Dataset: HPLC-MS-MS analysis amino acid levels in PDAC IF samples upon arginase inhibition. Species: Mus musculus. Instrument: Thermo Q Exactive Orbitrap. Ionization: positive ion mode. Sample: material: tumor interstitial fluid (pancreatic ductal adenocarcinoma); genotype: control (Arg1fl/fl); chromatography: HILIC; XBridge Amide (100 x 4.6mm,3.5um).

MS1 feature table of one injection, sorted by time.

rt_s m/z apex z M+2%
702 282.048 4.8e4 - -
702 478.237 4.6e4 - -
702 204.123 3.8e4 - -
702 134.117 3.5e4 - -
702 122.049 3.5e4 - -
702 303.108 3.4e4 - -
702 120.069 2.8e4 - -
702 214.180 2.4e4 - -
704 140.050 1.6e5 - -
704 140.096 1.5e5 - -
704 122.067 6.5e4 - -
704 122.121 6.1e4 - -
704 316.162 5.1e4 - -
704 256.012 4.5e4 - -
704 129.055 3.0e4 - -
704 137.107 2.8e4 - -
704 199.999 2.6e4 - -
705 122.078 1.6e5 - -
705 122.038 6.1e4 - -
705 170.092 3.7e4 - -
705 136.076 2.9e4 - -
705 224.139 2.8e4 - -
705 118.123 2.7e4 - -
707 162.090 6.7e5 - -
707 238.076 1.6e5 - -
707 361.128 1.4e5 - -
707 278.205 1.1e5 - -
707 163.111 1.0e5 - -
707 164.074 7.0e4 - -
707 428.286 5.4e4 - -
707 202.044 4.8e4 - -
707 359.314 4.1e4 - -
707 280.187 4.1e4 - -
707 185.165 4.0e4 - -
707 341.064 3.5e4 - -
707 436.253 3.3e4 - -
707 435.060 2.8e4 - -
708 189.134 7.1e5 - -
708 200.046 6.8e5 - -
708 140.115 5.7e5 - -
708 323.173 5.4e5 - -
708 279.102 5.3e5 - -
708 70.065 4.9e5 1 -
708 121.087 4.5e5 - -
708 140.090 3.4e5 - -
708 140.128 2.9e5 - -
708 216.019 2.3e5 - -
708 140.118 2.0e5 - -
708 456.255 1.7e5 - -
708 345.154 1.1e5 - -
708 281.127 9.2e4 - -
708 138.102 9.1e4 - -
708 375.122 9.0e4 - -
708 177.061 6.7e4 - -
708 222.098 5.7e4 - -
708 171.053 5.3e4 - -
708 359.148 5.3e4 - -
708 276.032 4.9e4 - -
708 214.647 4.8e4 - -
708 193.035 4.7e4 - -
708 255.058 4.4e4 - -
708 172.133 4.2e4 - -
708 143.081 4.2e4 - -
708 123.103 4.0e4 - -
708 120.056 3.5e4 - -
708 399.167 3.3e4 - -
708 462.274 2.8e4 - -
708 345.077 2.5e4 - -
708 98.071 2.4e4 - -
710 122.089 5.0e5 - -
710 122.093 2.4e5 1 -
710 122.101 2.3e5 - -
710 74.072 1.6e5 - -
710 317.155 8.4e4 - -
710 133.093 7.9e4 - -
710 180.062 7.7e4 - -
710 77.027 7.0e4 - -
710 93.099 5.6e4 - -
710 377.119 4.1e4 - -
710 77.071 3.9e4 - -
710 120.078 3.6e4 - -
710 413.078 2.7e4 - -
711 139.340 1.2e5 - -
711 353.131 3.9e4 - -
711 419.087 3.8e4 - -
711 88.112 3.3e4 - -
711 258.110 2.9e4 - -
711 358.181 2.6e4 - -
712 205.154 2.7e5 - -
712 133.105 2.3e5 - -
712 199.143 1.7e5 - -
712 272.198 1.6e5 - -
712 139.337 1.5e5 - -
712 339.146 1.5e5 - -
712 140.885 1.4e5 - -
712 134.094 1.0e5 - -
712 301.190 7.8e4 - -
712 377.176 7.2e4 - -
712 404.206 5.6e4 - -
712 138.116 5.5e4 - -
712 397.104 5.0e4 - -
712 121.458 4.9e4 - -
712 138.108 4.8e4 - -
712 218.018 4.4e4 - -
712 317.164 3.3e4 - -
712 383.111 3.3e4 - -
712 322.169 3.3e4 - -
712 247.178 3.3e4 - -
712 120.091 2.5e4 - -
714 117.074 2.7e5 - -
714 198.161 1.9e5 - -
714 104.087 1.1e5 - -
714 123.091 7.9e4 - -
714 116.090 7.8e4 - -
714 377.101 5.7e4 - -
714 219.081 5.7e4 - -
714 133.133 5.0e4 - -
714 318.300 4.8e4 - -
714 212.160 4.5e4 - -
714 272.091 3.8e4 - -
714 158.118 3.8e4 - -
714 128.107 3.0e4 - -
714 488.357 2.8e4 - -
715 140.088 3.5e5 - -
715 140.165 1.9e5 - -
715 140.065 7.0e4 - -
715 140.137 5.6e4 - -
715 122.132 5.5e4 - -
715 139.877 4.7e4 - -
715 135.101 4.6e4 - -
715 138.115 3.2e4 - -
715 73.084 3.1e4 - -
715 115.083 2.5e4 - -
717 122.081 4.0e5 - -
717 185.118 2.3e5 - -
717 141.112 9.9e4 - -
717 91.083 6.7e4 - -
717 140.077 4.9e4 - -
717 148.060 4.9e4 - -
717 243.158 4.8e4 - -
718 140.130 8.5e4 - -
718 140.138 8.0e4 - -
718 77.027 7.9e4 - -
718 140.080 5.5e4 - -
718 105.066 4.8e4 - -
718 184.097 4.3e4 - -
718 409.182 3.2e4 - -
718 229.095 3.2e4 - -
720 147.105 1.5e5 - -
720 136.100 1.4e5 - -
720 140.154 1.0e5 - -
720 140.063 9.6e4 - -
720 301.169 4.4e4 - -
720 298.097 4.3e4 - -
720 147.091 4.1e4 - -
720 309.165 4.0e4 - -
720 207.124 2.7e4 - -
721 84.081 4.5e5 - -
721 260.197 4.5e5 1 -
721 286.213 1.7e5 - -
721 140.092 1.4e5 - -
721 122.103 1.3e5 - -
721 294.227 9.8e4 - -
721 463.260 5.3e4 - -
721 368.132 4.2e4 - -
721 444.404 3.1e4 - -
721 144.138 2.9e4 - -
723 245.081 9.7e4 - -
723 330.177 6.6e4 - -
723 199.001 6.1e4 - -
723 368.192 5.8e4 - -
723 67.042 5.6e4 - -
723 286.107 5.3e4 - -
723 352.159 4.6e4 - -
723 131.084 4.2e4 - -
723 183.127 3.8e4 - -
723 122.964 2.6e4 - -
723 138.055 2.5e4 - -
724 207.109 4.5e5 - -
724 133.106 2.0e5 - -
724 187.131 1.7e5 - -
724 204.226 1.3e5 - -
724 191.076 1.2e5 - -
724 253.095 5.0e4 - -
724 184.082 4.6e4 - -
724 183.120 4.3e4 - -
724 179.128 4.2e4 - -
724 346.151 3.9e4 - -
724 138.116 3.7e4 - -
724 193.083 3.2e4 - -
726 215.064 7.2e4 - -
726 189.168 6.7e4 - -
726 324.227 4.9e4 - -
726 261.039 3.4e4 - -
726 433.330 3.2e4 - -
726 191.164 2.7e4 - -
727 190.156 5.8e4 - -
727 89.091 4.1e4 - -
727 101.107 4.0e4 - -
727 225.081 3.7e4 - -
